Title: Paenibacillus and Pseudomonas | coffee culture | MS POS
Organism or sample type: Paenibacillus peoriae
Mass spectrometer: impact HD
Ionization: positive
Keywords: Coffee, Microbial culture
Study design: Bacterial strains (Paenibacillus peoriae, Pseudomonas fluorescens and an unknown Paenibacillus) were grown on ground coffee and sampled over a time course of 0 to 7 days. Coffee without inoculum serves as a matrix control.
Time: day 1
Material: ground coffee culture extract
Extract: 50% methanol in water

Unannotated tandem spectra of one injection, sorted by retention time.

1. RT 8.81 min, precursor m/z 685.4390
strong (>30%): 685.439

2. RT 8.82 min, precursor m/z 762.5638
strong (>30%): 98.052 100.067 685.441
medium (5-30%): 95.998 101.071 686.440
weak (<5%): 197.048 759.585

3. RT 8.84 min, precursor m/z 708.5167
strong (>30%): 495.262 551.327 552.324 607.391 608.394 663.459 664.457
medium (5-30%): 120.948 160.987 193.053 351.162 439.200 496.270 553.332 559.519 609.397 665.458 706.483

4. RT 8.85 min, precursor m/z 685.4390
strong (>30%): 685.439

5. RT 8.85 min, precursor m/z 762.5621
strong (>30%): 100.067 685.439
medium (5-30%): 98.051 101.074 686.445
weak (<5%): 95.998 97.029 102.082 104.949

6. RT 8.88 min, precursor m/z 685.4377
strong (>30%): 685.438

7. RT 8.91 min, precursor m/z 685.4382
strong (>30%): 685.438

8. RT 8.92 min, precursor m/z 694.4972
strong (>30%): 495.261 551.323 552.329 607.394 663.455 664.457
medium (5-30%): 196.966 235.966 439.205 496.265 497.265 553.329 608.393 609.396 611.285 615.497 615.583 665.468

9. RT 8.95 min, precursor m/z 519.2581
strong (>30%): 519.257
weak (<5%): 104.950 134.963 160.985 162.963 175.005 176.031 177.057 251.108 255.105 291.217 517.379

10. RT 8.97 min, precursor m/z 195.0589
strong (>30%): 138.028 195.059
medium (5-30%): 83.009 110.029 123.003 139.031
weak (<5%): 108.995 111.014

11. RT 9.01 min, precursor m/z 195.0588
strong (>30%): 110.029 138.029 195.059
medium (5-30%): 83.010 108.996 123.001 139.031
weak (<5%): 164.035

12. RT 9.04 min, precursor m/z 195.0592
strong (>30%): 138.028
medium (5-30%): 83.011 110.029 123.003 195.060
weak (<5%): 94.999 108.035 111.026 139.031

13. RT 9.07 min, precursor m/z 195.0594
strong (>30%): 138.029 195.060
medium (5-30%): 110.027 123.004 139.032
weak (<5%): 83.012

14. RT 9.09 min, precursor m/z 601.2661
strong (>30%): 519.256 520.262
medium (5-30%): 104.948 134.964 186.968 521.253
weak (<5%): 120.944 123.041 132.948 156.954 184.863 196.960 268.976 337.094 561.903 579.921 599.339 599.536

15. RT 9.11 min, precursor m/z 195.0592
strong (>30%): 138.029 195.061
medium (5-30%): 110.028 123.000 139.031
weak (<5%): 68.994 111.015 136.040

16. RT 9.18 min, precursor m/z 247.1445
strong (>30%): 124.047
medium (5-30%): 80.900 104.946 107.019 125.051 148.051 165.082 166.976 184.859
weak (<5%): 83.012 107.928

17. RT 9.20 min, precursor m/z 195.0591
strong (>30%): 138.028
medium (5-30%): 83.011 110.028 123.003 139.032 195.059
weak (<5%): 68.992 108.996

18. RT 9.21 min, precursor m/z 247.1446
strong (>30%): 124.047
medium (5-30%): 107.019 125.050 148.051 165.080 184.859
weak (<5%): 83.012 104.949 190.061

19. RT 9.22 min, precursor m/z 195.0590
strong (>30%): 138.029
medium (5-30%): 83.011 110.028 123.002 195.058
weak (<5%): 108.996 139.031

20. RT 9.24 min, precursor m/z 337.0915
strong (>30%): 80.896 107.017 107.926 124.045 148.053 184.859 189.084 213.085 223.068 230.117 254.116 255.113 295.148

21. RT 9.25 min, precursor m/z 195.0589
strong (>30%): 138.029
medium (5-30%): 83.011 110.028 123.002 195.059
weak (<5%): 108.996 139.032

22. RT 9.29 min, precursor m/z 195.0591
strong (>30%): 138.029
medium (5-30%): 83.011 110.028 123.003 139.031 195.059
weak (<5%): 108.997

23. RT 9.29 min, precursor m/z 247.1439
strong (>30%): 124.046
medium (5-30%): 83.011 104.947 107.017 125.048 148.051 149.053 165.080 184.858 189.086

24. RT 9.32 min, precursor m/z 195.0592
strong (>30%): 138.029
medium (5-30%): 83.011 110.028 123.003 139.031 195.060
weak (<5%): 108.996

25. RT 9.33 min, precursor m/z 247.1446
strong (>30%): 124.047
medium (5-30%): 80.898 104.949 125.051 148.051 165.081 184.859
weak (<5%): 82.896 83.011 107.018 149.055

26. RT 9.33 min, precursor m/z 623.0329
strong (>30%): 228.959
medium (5-30%): 186.966 214.943 378.962 392.982 540.002 623.036
weak (<5%): 104.949 134.965 226.855 229.964 230.932 268.977 352.966 455.978 475.989 477.983 558.015

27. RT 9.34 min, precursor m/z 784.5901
strong (>30%): 228.959
medium (5-30%): 104.949 146.945 184.042 186.966 214.943 230.936 268.979 308.862 392.978 474.989 599.503 722.481 781.557
weak (<5%): 310.971 378.953 390.871 598.497

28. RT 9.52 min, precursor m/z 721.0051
strong (>30%): 228.959
medium (5-30%): 104.948 186.965 229.965 230.932 268.979 392.980
weak (<5%): 64.923 134.965 188.939 270.953 304.952 306.921 310.970 322.936 388.940 394.951 474.988

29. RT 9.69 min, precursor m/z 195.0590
strong (>30%): 138.029
medium (5-30%): 72.885 83.011 90.900 110.028 123.002 132.920 139.032 142.917 150.934 195.059
weak (<5%): 70.905 100.898 108.997 155.940 168.947

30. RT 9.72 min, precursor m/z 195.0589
strong (>30%): 138.029 195.059
medium (5-30%): 83.011 110.028 123.002 132.920 139.032 142.917 150.933
weak (<5%): 70.905 72.885 90.901 108.996 155.939 168.947

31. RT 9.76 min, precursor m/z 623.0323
strong (>30%): 540.002 623.032
medium (5-30%): 331.939 351.946 393.959 413.967 415.964 455.979 475.988 477.983 541.005 558.014
weak (<5%): 457.972

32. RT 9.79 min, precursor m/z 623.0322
strong (>30%): 477.982 540.003 623.033
medium (5-30%): 331.937 351.947 393.959 413.967 415.962 455.979 475.989 541.004 558.014
weak (<5%): 289.924 353.941 457.979

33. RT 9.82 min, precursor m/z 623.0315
strong (>30%): 477.983 540.002 558.013 623.033
medium (5-30%): 289.925 331.937 351.946 393.959 413.966 415.964 455.979 475.987 541.004
weak (<5%): 353.942 457.979

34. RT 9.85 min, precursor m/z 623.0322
strong (>30%): 477.984 540.002 623.032
medium (5-30%): 289.924 331.938 351.947 393.959 413.966 415.962 455.980 457.977 475.989 541.005 558.014
weak (<5%): 478.983
